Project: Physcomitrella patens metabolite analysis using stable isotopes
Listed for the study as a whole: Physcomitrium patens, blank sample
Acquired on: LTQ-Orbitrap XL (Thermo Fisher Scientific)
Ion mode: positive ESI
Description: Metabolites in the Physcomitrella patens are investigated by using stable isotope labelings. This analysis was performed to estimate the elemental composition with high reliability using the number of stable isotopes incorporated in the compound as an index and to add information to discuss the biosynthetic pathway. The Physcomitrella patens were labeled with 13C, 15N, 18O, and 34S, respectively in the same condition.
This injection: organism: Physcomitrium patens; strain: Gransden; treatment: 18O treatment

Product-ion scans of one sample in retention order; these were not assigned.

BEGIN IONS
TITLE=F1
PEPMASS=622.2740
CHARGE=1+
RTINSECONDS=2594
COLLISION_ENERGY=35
533.3284 51
561.3593 999
562.3096 509
563.3753 164
589.2597 98
590.3114 49
593.3502 291
594.3333 128
595.3912 42
END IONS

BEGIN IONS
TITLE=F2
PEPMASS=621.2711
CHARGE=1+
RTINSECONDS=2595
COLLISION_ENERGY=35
533.3238 58
561.3172 999
562.3253 367
563.2748 65
589.1993 93
593.3169 285
594.3022 111
END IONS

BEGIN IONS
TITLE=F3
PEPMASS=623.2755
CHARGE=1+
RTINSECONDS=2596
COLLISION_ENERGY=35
535.3509 57
561.4716 77
562.4935 734
563.3262 999
564.2509 91
590.3164 57
591.3273 112
594.3610 147
595.3384 302
END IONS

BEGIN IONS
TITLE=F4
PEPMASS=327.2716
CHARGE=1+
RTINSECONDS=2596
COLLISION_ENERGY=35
213.0537 55
227.2538 49
249.2533 71
291.3522 40
309.1632 999
END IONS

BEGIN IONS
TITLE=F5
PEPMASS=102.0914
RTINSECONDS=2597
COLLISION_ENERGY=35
60.1453 619
74.2180 61
81.6119 999
90.4423 233
END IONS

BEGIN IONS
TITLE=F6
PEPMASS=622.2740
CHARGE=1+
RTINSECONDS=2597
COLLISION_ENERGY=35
533.3785 54
561.3010 999
562.3232 697
563.2703 253
589.2529 107
590.2646 71
593.3052 268
594.3963 204
595.4106 60
END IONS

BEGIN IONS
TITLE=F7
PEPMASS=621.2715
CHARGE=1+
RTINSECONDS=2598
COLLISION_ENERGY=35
533.3288 71
561.2630 999
562.2801 339
563.3003 165
589.2744 80
590.3464 45
593.3317 259
594.2953 99
END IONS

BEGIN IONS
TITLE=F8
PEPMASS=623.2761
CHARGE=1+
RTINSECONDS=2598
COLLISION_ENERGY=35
535.3491 53
561.5399 77
562.3223 490
563.2932 999
564.3359 76
590.4265 72
591.2700 97
594.3282 133
595.3175 262
END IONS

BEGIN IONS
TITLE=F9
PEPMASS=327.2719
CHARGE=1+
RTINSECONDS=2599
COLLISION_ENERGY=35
213.1212 75
227.1648 47
249.2067 106
308.7377 144
309.3425 999
END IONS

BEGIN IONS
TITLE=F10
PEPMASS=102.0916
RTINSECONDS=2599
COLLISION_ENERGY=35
85.0789 999
87.9171 201
89.0932 53
END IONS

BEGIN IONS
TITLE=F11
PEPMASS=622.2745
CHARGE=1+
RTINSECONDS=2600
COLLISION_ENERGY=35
533.3947 62
561.3136 999
562.3243 551
563.3199 182
589.2756 94
590.3508 57
593.3451 276
594.3329 153
595.3849 69
END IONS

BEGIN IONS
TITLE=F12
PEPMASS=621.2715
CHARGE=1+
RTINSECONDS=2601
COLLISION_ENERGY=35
533.3363 74
561.2774 999
562.2807 362
563.2816 117
589.2888 88
590.2959 47
593.2711 279
594.3409 117
END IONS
